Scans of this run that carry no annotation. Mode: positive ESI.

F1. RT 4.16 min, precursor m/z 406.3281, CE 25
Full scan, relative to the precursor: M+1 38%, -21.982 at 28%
80.9481	9
82.9455	4
90.9770	36
153.1918	4
160.8968	4
194.0232	4
220.9347	13
360.3228	84
364.2788	26
366.6932	4
406.3270	100

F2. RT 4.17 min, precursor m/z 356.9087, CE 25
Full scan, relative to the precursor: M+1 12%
90.9769	62
158.9637	4
220.9341	100
288.9211	45

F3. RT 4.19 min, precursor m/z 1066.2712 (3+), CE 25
86.0967	18
90.9766	7
120.0805	6
159.0914	31
175.1178	7
214.8626	12
226.9516	6
242.1499	6
427.2327	5
569.2772	5
586.3084	100
587.3074	23
668.3736	8
699.3971	26
700.3931	7
764.4263	6
770.4287	21
871.4684	14
872.4705	7
958.5048	20
959.5092	8
1014.0923	7
1057.5764	11
1058.5674	7
1098.6157	7
1298.7252	10
1525.2219	5
2542.6001	6

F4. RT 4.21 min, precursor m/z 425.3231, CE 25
80.9479	4
90.9769	62
95.0854	4
96.9217	3
113.0594	3
158.9629	4
215.1290	3
220.9339	88
226.9497	3
288.9210	61
298.8782	7
356.2222	4
356.8445	4
357.9263	3
384.2213	9
425.3222	100

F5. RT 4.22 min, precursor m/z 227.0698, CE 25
84.9600	19
90.9769	100
125.9862	9
143.9966	14
158.9637	17
163.0273	4
167.0121	4

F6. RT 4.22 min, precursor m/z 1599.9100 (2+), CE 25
80.7896	9
81.5193	11
134.5629	10
138.1141	9
216.0576	10
229.9380	8
249.6086	10
251.9473	10
483.2170	10
586.3090	100
587.3105	30
770.4216	14
934.8907	10
1132.2765	11
1334.8759	12
2252.0979	12

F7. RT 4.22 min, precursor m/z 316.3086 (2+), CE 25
82.9451	4
90.9769	10
118.9714	6
140.1432	41
155.0703	6
203.1281	4
204.1314	5
214.8325	5
214.9173	23
232.9276	95
234.8851	3
235.2049	5
248.8822	7
250.9385	55
252.8949	17
255.9435	15
260.1954	3
261.1340	3
266.8927	34
269.9110	5
270.9064	24
273.9541	7
274.9739	6
279.7646	7
492.4739	100
493.4774	25
518.4899	20
519.4922	5

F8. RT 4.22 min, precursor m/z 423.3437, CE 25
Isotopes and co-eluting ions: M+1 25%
80.9481	1
83.0857	2
84.9630	1
90.9770	15
142.1528	1
158.0064	1
158.9636	1
204.9576	1
208.9122	1
218.9193	1
220.9333	3
286.9001	2
340.2528	1
355.8742	1
423.3437	100

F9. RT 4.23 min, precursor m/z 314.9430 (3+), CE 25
80.9479	7
90.9770	19
121.1010	10
132.9865	4
139.1113	16
149.0954	4
157.1221	4
164.9200	8
184.8883	9
185.1167	5
203.1273	62
224.9219	6
232.8898	12
242.9307	5
246.8593	12
246.9446	9
250.9006	70
259.1899	36
264.8699	8
268.9108	100
273.9164	10
280.2339	20
286.9214	7
287.8850	5
291.9260	14
298.2445	15
310.9586	6
834.4475	3

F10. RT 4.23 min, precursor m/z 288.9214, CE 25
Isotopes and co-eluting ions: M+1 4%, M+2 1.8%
90.9769	100
220.9340	58

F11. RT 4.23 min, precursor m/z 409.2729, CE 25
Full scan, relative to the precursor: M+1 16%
80.9482	43
84.9598	5
90.9770	34
107.9665	4
158.9630	4
172.1155	4
204.9566	5
220.9340	18
272.9417	5
282.9038	7
340.2520	27
340.8628	6
350.8910	5
368.2465	100
381.2407	4
386.2583	7
409.2785	11

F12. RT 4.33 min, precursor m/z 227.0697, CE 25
84.9601	23
90.9769	100
102.9705	3
125.9862	10
143.9966	17
158.9638	16
163.0275	5
167.0126	4

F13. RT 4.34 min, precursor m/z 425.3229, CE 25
80.9480	5
90.9769	70
95.0857	5
158.9636	4
213.9992	5
220.9341	100
288.9213	64
298.8770	7
357.9266	4
384.2310	3
425.3227	100

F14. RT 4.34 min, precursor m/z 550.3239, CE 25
90.9768	11
184.0733	4
211.1347	7
220.9335	9
227.0631	100
256.2623	6
262.9231	4
269.1093	14
278.8936	7
288.9203	9
324.1776	59
344.8959	4
422.8041	4
485.8087	3
508.2801	4
550.3234	82

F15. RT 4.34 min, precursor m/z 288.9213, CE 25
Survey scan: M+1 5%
90.9769	100
220.9340	59

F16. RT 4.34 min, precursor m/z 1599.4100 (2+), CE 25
79.4482	13
79.6248	12
80.2361	11
80.9481	16
110.2069	13
111.2806	11
117.4080	12
122.5080	12
128.8102	14
132.1866	15
164.7691	12
216.0680	28
230.3191	13
301.2103	28
586.3104	100
587.3087	24
611.5639	14
666.4099	18
699.3968	17
770.4378	18
790.8170	14
958.4859	16
1725.7441	15

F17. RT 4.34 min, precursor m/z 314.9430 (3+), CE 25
80.9482	8
90.9771	16
96.9223	4
121.1011	8
139.1116	13
157.1222	6
164.9193	6
184.8890	9
185.1175	9
203.1272	58
206.9114	5
214.3055	6
214.3269	5
224.9217	9
232.8905	14
246.8597	13
246.9453	8
250.9007	68
250.9279	4
259.1902	40
264.8695	11
268.9109	100
273.9182	15
280.2343	20
286.9214	5
291.9265	12
298.2457	15
310.9574	6

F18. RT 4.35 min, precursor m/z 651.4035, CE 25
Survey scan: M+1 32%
85.1013	18
89.0605	12
90.9764	15
99.0299	9
160.0426	72
176.0701	24
184.0725	31
194.0812	10
214.7891	29
217.0641	88
220.0422	26
288.0945	12
335.1054	100
374.4625	12
474.3580	71
578.1027	11

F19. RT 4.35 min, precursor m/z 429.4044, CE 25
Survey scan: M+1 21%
80.9483	19
90.9768	53
91.0575	21
167.0553	15
216.7916	12
304.0345	15
326.2981	16
332.8894	14
338.3406	100
359.0273	70
359.8476	21
360.0291	16
387.8433	39

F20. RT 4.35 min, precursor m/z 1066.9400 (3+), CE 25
75.5578	7
86.0970	22
110.3323	8
110.5532	8
114.7929	8
159.0921	41
175.1191	10
195.4319	9
213.6656	31
427.2320	10
434.3263	8
586.3092	100
587.3114	28
699.3927	28
764.4326	13
770.4308	13
871.4714	15
872.4818	12
958.5056	18
979.0505	9
1057.5753	14

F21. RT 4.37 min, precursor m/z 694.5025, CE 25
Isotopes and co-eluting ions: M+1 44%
184.0730	100
694.5061	6

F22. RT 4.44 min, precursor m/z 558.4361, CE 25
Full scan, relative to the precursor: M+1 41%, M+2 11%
256.2628	37
558.4352	100

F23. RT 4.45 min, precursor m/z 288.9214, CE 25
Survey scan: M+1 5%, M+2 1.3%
90.9769	100
220.9341	57

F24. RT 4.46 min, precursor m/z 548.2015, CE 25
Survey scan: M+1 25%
90.9770	100
214.8184	3
220.9341	6
221.9196	19
262.9223	5
264.2682	7
282.9040	5
329.2424	22
350.8930	7
407.1862	10
475.1725	95
480.2136	4
530.5284	3
548.2018	10

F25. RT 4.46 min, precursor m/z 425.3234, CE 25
80.9480	1
90.9770	19
95.0854	2
158.9639	1
220.9341	28
288.9213	18
289.9234	1
298.8763	2
342.2383	1
425.3229	100

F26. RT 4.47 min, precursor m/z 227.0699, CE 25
84.9600	20
90.9769	100
125.9861	9
143.9966	15
158.9637	16
163.0272	5

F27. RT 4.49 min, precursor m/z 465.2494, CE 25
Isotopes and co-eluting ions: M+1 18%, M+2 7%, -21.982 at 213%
80.9481	6
81.0698	3
83.0858	3
90.9770	14
95.0857	3
97.0263	16
109.1013	3
164.9199	3
166.9624	7
180.9778	7
196.9725	3
198.9886	72
214.0938	6
220.9342	5
282.9045	6
323.2260	3
328.8867	3
329.2394	3
341.2358	15
350.8921	3
385.2942	4
391.2122	66
409.2229	16
419.2421	17
432.2350	11
435.2440	4
451.2697	5
465.2497	100

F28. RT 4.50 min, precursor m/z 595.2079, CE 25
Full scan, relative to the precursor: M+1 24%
90.9769	4
453.1839	17
469.2144	3
471.1942	19
481.2146	8
519.1891	18
521.1722	7
527.2195	100
568.2472	5
595.2066	14

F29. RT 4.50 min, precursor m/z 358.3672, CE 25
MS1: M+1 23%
80.9480	1
90.9770	3
161.0190	1
168.9632	1
220.9337	2
221.9373	1
298.8768	1
298.9178	1
340.3574	1
358.3673	100

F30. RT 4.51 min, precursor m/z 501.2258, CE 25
80.9479	6
90.9768	19
97.0264	8
118.1098	5
188.9605	10
198.9886	4
206.9717	5
220.9340	8
244.2267	57
245.2292	47
282.9024	5
283.2299	6
283.2626	37
284.2655	48
288.9211	10
323.2267	7
341.2360	25
359.2478	6
381.1838	62
381.2960	31
397.2642	9
399.1928	14
422.2086	10
439.4322	10
455.2199	100
460.2600	23
465.2473	29
496.2483	8

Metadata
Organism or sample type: Homo sapiens
MS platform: ABI Sciex 6600 TripleTOF
Genotype: wild type
Strain: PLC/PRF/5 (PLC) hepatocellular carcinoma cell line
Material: Cultured cells
This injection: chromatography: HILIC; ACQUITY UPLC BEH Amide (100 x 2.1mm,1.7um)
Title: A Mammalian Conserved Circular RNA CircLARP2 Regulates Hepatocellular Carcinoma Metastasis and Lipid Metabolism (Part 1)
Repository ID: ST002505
